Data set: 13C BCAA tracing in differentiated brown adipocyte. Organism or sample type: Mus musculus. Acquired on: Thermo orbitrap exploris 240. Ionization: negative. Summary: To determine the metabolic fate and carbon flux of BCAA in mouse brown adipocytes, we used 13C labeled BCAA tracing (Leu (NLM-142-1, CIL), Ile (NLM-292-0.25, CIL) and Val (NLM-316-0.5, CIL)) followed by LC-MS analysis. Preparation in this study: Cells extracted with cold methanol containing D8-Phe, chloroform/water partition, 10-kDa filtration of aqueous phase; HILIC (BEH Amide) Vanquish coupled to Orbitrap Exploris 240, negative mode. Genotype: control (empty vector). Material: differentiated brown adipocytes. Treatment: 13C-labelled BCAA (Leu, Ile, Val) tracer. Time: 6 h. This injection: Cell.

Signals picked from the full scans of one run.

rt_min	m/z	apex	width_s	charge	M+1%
3.55	326.1109	1.0e5	7	-	-
3.56	202.0824	5.4e5	5	-	-
3.56	229.1346	1.9e5	4	-	-
3.56	695.3332	1.8e5	20	-	-
3.56	840.0040	1.4e5	20	-	-
3.56	463.9878	7.3e4	19	-	-
3.58	290.0829	2.6e5	10	-	-
3.58	785.0037	1.1e5	19	1	40
3.58	177.9985	9.9e4	9	-	-
3.58	836.5095	8.3e4	17	-	-
3.58	370.1076	8.1e4	3	-	-
3.59	188.9516	7.5e5	13	1	8
3.59	120.0569	2.9e5	14	-	-
3.59	837.5076	1.4e5	13	1	82
3.59	839.0056	1.3e5	18	-	-
3.60	170.9855	1.4e5	4	-	-
3.62	176.0387	9.6e5	4	-	-
3.62	100.0315	7.3e5	5	-	-
3.62	179.0487	1.1e5	3	-	-
3.62	192.9456	8.4e4	12	-	-
3.62	783.6723	7.8e4	20	-	-
3.62	840.6696	7.1e4	18	-	-
3.63	135.0759	7.5e5	12	-	-
3.63	132.8679	4.9e5	12	-	-
3.63	208.1286	4.1e5	6	-	-
3.63	198.9545	2.2e5	10	-	-
3.63	252.9417	1.7e5	11	-	-
3.63	174.9642	1.6e5	12	-	-
3.63	136.8633	1.3e5	10	-	-
3.63	202.1080	8.8e4	5	-	-
3.63	126.0309	8.0e4	12	-	-
3.64	122.0718	4.5e5	3	-	-
3.64	128.0354	4.1e5	7	-	-
3.64	117.0194	3.2e5	34	-	-
3.64	134.8650	2.3e5	15	-	-
3.64	116.0354	2.1e5	7	-	-
3.64	158.9103	1.6e5	7	-	-
3.64	330.9191	1.6e5	13	1	25
3.64	165.0193	1.5e5	7	-	-
3.64	212.9793	1.4e5	11	-	-
3.64	134.8662	1.3e5	21	-	-
3.64	145.0507	9.2e4	6	-	-
3.64	244.9855	7.7e4	12	-	-
3.64	102.0197	7.6e4	8	-	-
3.64	254.9387	6.9e4	9	-	-
3.66	196.0286	1.0e6	2	-	-
3.66	162.9824	9.0e5	12	1	4
3.66	166.0179	7.6e5	2	-	-
3.66	75.0088	3.3e5	17	-	-
3.66	168.9894	2.6e5	12	-	-
3.66	118.9926	2.5e5	11	-	-
3.66	88.0040	1.6e5	9	-	-
3.66	131.0350	9.8e4	9	-	-
3.66	205.0289	9.4e4	3	-	-
3.66	160.9076	7.8e4	12	-	-
3.66	158.9391	7.5e4	26	-	-
3.66	194.9886	7.4e4	12	-	-
3.67	94.9251	8.9e5	3	-	-
3.67	155.9112	7.0e5	3	-	-
3.67	184.9273	6.0e5	3	-	-
3.67	157.9082	5.5e5	3	-	-
3.67	156.9123	5.5e5	12	-	-
3.67	170.0239	2.8e5	4	-	-
3.67	146.8668	2.3e5	3	-	-
3.67	530.3023	2.2e5	9	-	-
3.67	290.0632	2.2e5	9	-	-
3.67	136.8917	2.0e5	5	-	-
3.67	267.0909	2.0e5	3	-	-
3.67	96.9221	1.6e5	3	-	-
3.67	303.0855	1.5e5	10	-	-
3.67	144.8697	1.5e5	5	-	-
3.67	108.9020	1.5e5	3	-	-
3.67	334.0562	1.4e5	3	-	-
3.67	287.0556	1.2e5	3	-	-
3.67	159.9055	1.2e5	4	-	-
3.67	110.8991	1.1e5	4	-	-
3.67	558.3340	1.1e5	4	-	-
3.67	98.9668	1.0e5	5	-	-
3.67	172.0210	1.0e5	4	-	-
3.67	189.1134	8.0e4	4	-	-
3.67	287.0906	7.2e4	7	-	-
3.67	532.2991	6.9e4	9	-	-
3.69	190.0371	9.0e5	11	-	-
3.69	134.0473	8.4e5	6	-	-
3.69	134.8947	6.5e5	5	-	-
3.69	169.8337	5.4e5	7	-	-
3.69	129.0558	5.2e5	4	-	-
3.69	255.2331	5.2e5	57	1	19
3.69	167.8367	5.1e5	7	-	-
3.69	358.1271	3.7e5	5	-	-
3.69	436.2833	3.2e5	5	1	26
3.69	283.2644	3.2e5	24	1	22
3.69	159.0299	2.6e5	4	-	-
3.69	323.0403	2.5e5	5	-	-
3.69	365.0148	2.4e5	4	1	15
3.69	158.0492	2.0e5	3	-	-
3.69	251.0795	1.7e5	6	-	-
3.69	171.8319	1.6e5	10	-	-
3.69	258.0555	1.5e5	5	-	-
3.69	171.8886	1.4e5	3	-	-
3.69	287.0635	1.3e5	6	-	-
3.69	360.1241	1.2e5	6	-	-
3.69	128.9992	1.1e5	4	-	-
3.69	122.0763	9.9e4	4	-	-
3.69	192.0303	9.6e4	26	-	-
3.69	325.0373	9.6e4	4	-	-
3.69	173.8857	7.8e4	3	-	-
3.69	173.8291	7.7e4	7	-	-
3.69	135.8949	7.6e4	5	-	-
3.69	150.8867	7.5e4	4	-	-
3.69	152.8837	7.4e4	4	-	-
3.69	245.0798	7.3e4	5	-	-
3.69	272.0545	7.2e4	4	-	-
3.69	329.0387	7.0e4	4	-	-
3.70	119.9471	6.2e5	13	-	-
3.70	111.0201	6.1e5	47	1	6
3.70	240.0362	6.1e5	6	1	9
3.70	202.0738	3.2e5	3	-	-
3.70	204.0756	3.0e5	4	-	-
3.70	245.1524	2.8e5	3	-	-
3.70	202.0729	2.4e5	12	-	-
3.70	582.3783	2.0e5	3	-	-
3.70	385.1463	1.9e5	5	-	-
3.70	253.0328	1.6e5	44	-	-
3.70	350.0586	1.4e5	11	-	-
3.70	164.0214	1.4e5	88	-	-
3.70	84.0091	1.4e5	11	-	-
3.70	180.0312	1.3e5	3	-	-
3.70	392.0337	1.3e5	5	-	-
3.70	129.0194	1.2e5	16	-	-
3.70	194.0493	1.1e5	3	-	-
3.70	160.0438	1.1e5	4	-	-
3.70	300.1206	1.0e5	3	-	-
3.70	177.9057	8.5e4	9	-	-
3.70	281.2488	8.3e4	18	-	-
3.70	198.9077	8.0e4	13	-	-
3.70	222.9645	7.6e4	3	-	-
3.70	203.0867	7.3e4	20	-	-
3.71	177.0404	1.9e5	11	-	-
3.71	382.1717	1.0e5	5	-	-
3.71	580.3627	9.7e4	6	-	-
3.71	113.9914	8.8e4	28	-	-
3.73	237.0616	1.2e5	7	-	-
3.73	166.0146	8.8e4	44	-	-
3.73	275.1251	7.9e4	5	-	-
3.73	204.9245	7.0e4	10	-	-
3.74	74.0247	1.5e5	6	-	-
3.74	153.9816	9.7e4	15	-	-
3.74	199.0380	7.7e4	8	-	-
3.76	134.0473	7.2e5	7	-	-
3.76	157.0367	3.4e5	5	-	-
3.76	228.0434	3.3e5	4	-	-
3.76	255.0624	2.2e5	5	-	-
3.76	250.0254	1.9e5	4	-	-
3.76	277.0444	1.8e5	3	1	13
3.76	220.0650	1.1e5	6	-	-
3.76	230.0404	1.1e5	4	-	-
3.76	340.0269	7.9e4	5	-	-
3.76	370.1140	7.5e4	4	-	-
3.76	162.9399	7.2e4	15	-	-
3.77	223.0824	1.6e5	7	-	-
3.78	109.0408	1.4e5	43	-	-
3.80	115.0037	6.3e5	12	-	-
3.80	103.0401	2.9e5	6	-	-
3.80	106.0411	1.8e5	33	-	-
3.80	281.1711	1.7e5	3	-	-
3.80	163.0513	1.5e5	6	-	-
3.80	478.2941	1.4e5	12	-	-
3.81	101.0244	4.2e5	5	-	-
3.81	179.0381	1.1e5	10	-	-
3.81	105.0468	8.1e4	4	-	-
3.81	276.0672	7.5e4	8	-	-
3.82	124.9841	9.5e4	29	-	-
3.82	201.0671	8.5e4	8	-	-
3.84	462.2991	3.5e5	3	1	23
3.84	132.0294	1.6e5	8	-	-
3.84	129.0306	7.6e4	46	-	-
3.85	178.0510	3.9e5	3	-	-
3.85	274.0701	2.2e5	10	-	-
3.85	283.0509	1.0e5	18	-	-
3.85	179.0381	9.9e4	6	-	-
3.85	450.2991	8.0e4	3	-	-
3.87	101.0244	7.7e5	3	-	-
3.87	301.0891	1.9e5	8	-	-
3.88	582.3784	7.0e5	3	1	28
3.88	585.3527	1.5e5	3	-	-
3.88	558.3341	1.3e5	3	-	-
3.88	521.2612	1.0e5	4	-	-
3.88	319.0276	8.7e4	13	-	-
3.88	255.0472	7.9e4	25	-	-
3.89	193.1096	2.4e5	4	-	-
3.89	202.0737	2.0e5	14	-	-
3.89	474.0760	1.2e5	10	-	-
3.89	117.0104	1.1e5	17	-	-
3.89	284.0625	1.1e5	8	-	-
3.89	257.0436	7.2e4	10	-	-
3.91	580.3625	4.4e5	4	1	32
3.91	139.9846	3.8e5	4	-	-
3.91	224.9622	2.5e5	5	-	-
3.91	568.3626	2.4e5	3	1	31
3.91	422.2675	1.3e5	3	-	-
3.91	583.3370	8.9e4	3	-	-
3.92	412.1572	7.9e4	7	-	-
3.94	557.3212	4.8e5	4	1	28
3.94	176.0387	3.9e5	4	-	-
3.94	566.3468	8.3e4	3	-	-
3.95	530.3023	4.0e5	4	1	30
3.95	356.1031	1.1e5	28	-	-
3.96	115.0401	8.7e5	4	1	5
3.96	552.3311	7.8e5	3	1	26
3.96	346.0459	1.7e5	16	-	-
3.96	555.3055	1.5e5	3	-	-
3.96	528.2865	1.2e5	3	1	35
3.96	500.2784	7.7e4	3	-	-
3.98	540.3311	4.8e5	4	1	24
3.98	480.3098	3.6e5	4	1	30
3.98	286.0505	1.5e5	8	-	-
3.98	543.3055	1.3e5	3	-	-
3.98	342.1303	1.2e5	7	-	-
3.98	177.9993	9.2e4	18	-	-
3.98	516.2867	7.9e4	3	-	-
3.98	98.0267	7.0e4	19	-	-
3.99	116.0071	8.5e5	10	-	-
3.99	478.2940	7.0e5	4	1	25
3.99	117.0104	4.5e5	18	1	14
3.99	190.0544	2.9e5	3	-	-
3.99	540.3673	7.3e4	3	-	-
4.01	122.0726	9.6e5	5	-	-
4.01	117.0558	2.7e5	5	-	-
4.01	466.2941	2.4e5	4	1	25
4.02	526.3155	1.3e5	3	-	-
4.02	464.2784	1.1e5	4	-	-
4.03	452.2783	9.0e5	4	1	21
4.03	537.2562	7.3e4	3	-	-
4.05	450.2626	7.8e5	3	1	21
4.05	103.0311	2.9e5	22	-	-
4.05	485.0920	2.5e5	5	1	25
4.05	235.1817	1.4e5	44	-	-
4.05	191.0497	8.3e4	12	-	-
4.05	535.2406	7.0e4	3	-	-
4.06	224.0678	2.2e5	12	1	14
4.06	104.0345	1.8e5	3	-	-
4.06	438.2626	1.0e5	3	-	-
4.06	179.0381	9.6e4	28	-	-
4.07	217.0031	5.3e5	24	-	-
4.07	197.0430	5.1e5	20	-	-
4.07	438.2990	1.1e5	3	-	-
4.09	223.0824	9.6e4	7	-	-
4.12	325.0891	5.9e5	8	1	14
4.12	298.0701	1.9e5	8	-	-
4.12	225.9267	1.5e5	34	-	-
4.12	135.0506	9.8e4	26	-	-
4.13	89.0244	9.4e5	8	-	-
4.15	100.0212	8.1e4	41	-	-
4.16	151.0262	2.9e5	4	-	-
4.16	258.0555	1.7e5	7	1	12
4.16	163.8403	1.1e5	14	-	-
4.16	165.8373	1.1e5	11	-	-
4.16	262.0602	1.1e5	4	-	-
4.16	168.9344	9.8e4	3	-	-
4.16	155.9112	9.5e4	3	-	-
4.16	157.9082	7.7e4	3	-	-
4.17	80.9652	6.7e5	3	-	-
4.17	195.9534	2.5e5	3	-	-
4.17	165.9428	2.4e5	3	-	-
4.17	226.0834	2.0e5	5	1	10
4.17	244.9408	1.7e5	3	-	-
4.17	286.1047	1.2e5	5	-	-
4.17	321.0513	1.1e5	6	-	-
4.17	190.8594	1.0e5	26	-	-
4.19	144.0303	8.6e4	3	-	-
4.22	182.9301	4.3e5	3	1	13
4.22	92.9280	3.5e5	3	-	-
4.22	170.0239	2.6e5	3	-	-
4.22	94.9251	2.1e5	3	-	-
4.22	155.9112	1.2e5	3	-	-
4.22	157.9082	8.1e4	3	-	-
4.22	172.0210	7.9e4	3	-	-
4.24	488.0917	1.5e5	7	1	23
4.24	236.9924	7.0e4	28	-	-
4.26	103.0311	2.2e5	4	-	-
4.27	119.9470	3.1e5	20	-	-
4.27	272.0349	8.2e4	8	-	-
4.27	161.0455	7.1e4	55	-	-
4.29	303.0504	1.8e5	5	1	11
4.29	132.0295	1.2e5	13	-	-
4.29	192.9586	9.2e4	25	-	-
4.29	206.9746	7.4e4	24	-	-
4.30	330.0694	2.3e5	5	1	11
4.30	122.0726	1.9e5	5	-	-
4.30	285.1193	1.1e5	6	-	-
4.30	117.0558	1.0e5	4	-	-
4.30	349.0762	9.2e4	5	-	-
4.30	352.0507	7.6e4	4	-	-
4.31	172.9579	1.5e5	37	-	-
4.31	156.9909	1.4e5	43	-	-
4.31	203.0232	9.3e4	34	-	-
4.31	219.9776	8.4e4	20	-	-
4.31	299.0065	8.2e4	19	-	-
4.33	174.9925	6.9e4	21	-	-
4.34	89.0244	9.7e5	9	-	-
4.34	217.0031	7.5e5	13	1	6
4.34	283.0288	9.3e4	25	-	-
4.36	176.9811	7.9e4	25	-	-
4.38	116.0071	5.9e5	20	-	-
4.40	189.0576	6.1e5	5	-	-
4.40	179.9556	8.1e4	13	-	-
4.41	247.0138	2.3e5	15	-	-
4.41	216.9903	2.0e5	5	-	-
4.41	112.9880	1.8e5	8	-	-
4.41	488.0917	1.8e5	6	-	-
4.41	146.9831	1.2e5	8	-	-
4.41	125.9002	1.0e5	28	-	-
4.41	172.0188	8.3e4	9	-	-
4.43	203.0866	8.8e5	4	-	-
4.43	293.0336	5.5e5	3	-	-
4.43	288.9863	4.9e5	5	-	-
4.43	115.0208	4.6e5	8	-	-
4.43	190.0521	4.6e5	5	-	-
4.43	291.0575	4.4e5	6	-	-
4.43	71.0139	4.2e5	10	-	-
4.43	307.0351	4.0e5	5	-	-
4.43	217.0120	3.5e5	5	-	-
4.43	261.0468	3.2e5	9	-	-
4.43	787.2843	3.2e5	4	-	-
4.43	277.0244	2.5e5	9	-	-
4.43	243.9682	2.5e5	4	-	-
4.43	433.1442	2.4e5	3	-	-
4.43	244.0262	2.3e5	4	-	-
4.43	174.0020	2.2e5	9	-	-
4.43	114.0244	1.6e5	5	-	-
4.43	192.9983	1.5e5	5	-	-
4.43	177.9572	1.1e5	8	-	-
4.43	185.0124	1.1e5	4	-	-
4.43	331.0336	1.1e5	5	-	-
4.43	270.9756	1.1e5	8	-	-
4.43	313.0521	9.4e4	7	-	-
4.43	72.0172	9.3e4	8	-	-
4.44	203.0861	9.2e5	5	-	-
4.44	114.0197	2.0e5	5	-	-
4.44	287.9898	1.1e5	5	-	-
4.46	171.0275	5.6e5	9	-	-
4.46	202.0884	5.6e5	5	-	-
4.46	202.1012	1.8e5	4	-	-
4.46	231.0361	1.7e5	18	-	-
4.46	272.0196	9.1e4	3	-	-
4.46	373.0597	7.8e4	8	-	-
4.47	249.9882	1.1e5	7	-	-
4.47	179.0380	1.0e5	4	-	-
4.47	213.0212	6.9e4	4	-	-
4.48	188.0613	1.7e5	12	-	-
4.48	190.8595	1.0e5	5	-	-
4.48	224.0791	1.0e5	5	-	-
4.48	118.9926	9.8e4	19	-	-
4.50	169.8338	7.2e4	3	-	-
4.51	189.0577	6.3e5	7	1	6
4.51	133.0314	1.1e5	15	-	-
4.51	109.0408	7.9e4	32	-	-
4.53	134.0473	7.2e5	10	-	-
4.53	253.0330	1.3e5	20	-	-
4.53	213.0174	1.0e5	22	-	-
4.53	304.0351	7.7e4	5	-	-
4.54	141.0172	9.5e5	5	-	-
4.54	216.9902	2.4e5	5	-	-
4.54	244.0262	2.0e5	5	-	-
4.54	165.9816	1.5e5	4	-	-
4.54	176.0023	9.1e4	4	-	-
4.54	320.0125	7.7e4	4	-	-
4.56	214.0156	1.9e5	6	-	-
4.56	189.9712	1.6e5	8	-	-
4.56	251.0747	1.1e5	16	-	-
4.56	266.0896	9.5e4	4	-	-
4.56	290.0019	9.1e4	8	-	-
4.56	274.0243	7.0e4	10	-	-
4.58	189.0405	7.7e4	3	-	-
4.60	284.0625	3.1e5	7	1	9
4.61	103.0401	8.7e5	2	1	13
4.61	119.9470	2.7e5	32	-	-
4.61	257.0436	1.3e5	8	-	-
4.61	281.0602	7.2e4	7	-	-
4.62	205.0710	7.4e5	3	-	-
4.62	106.0502	4.2e5	4	-	-
4.62	204.0746	1.7e5	3	-	-
4.62	167.0488	1.4e5	3	-	-
4.62	201.0578	1.3e5	3	-	-
4.64	76.0396	1.1e6	4	-	-
4.64	103.0312	1.5e5	21	-	-
4.64	265.0428	7.0e4	3	-	-
4.65	217.0031	9.5e5	13	-	-
4.65	179.0381	1.0e5	19	-	-
4.65	296.0737	8.2e4	7	-	-
4.66	526.1657	3.9e5	7	1	29
4.66	124.9841	1.4e5	19	-	-
4.66	102.0278	1.1e5	19	-	-
4.66	129.0306	7.2e4	30	-	-
4.68	134.0473	9.8e5	7	-	-
4.68	599.3216	1.1e5	4	1	22
4.69	597.3052	2.7e5	5	1	28
4.69	170.8333	8.2e4	20	-	-
4.69	127.0013	7.3e4	10	-	-
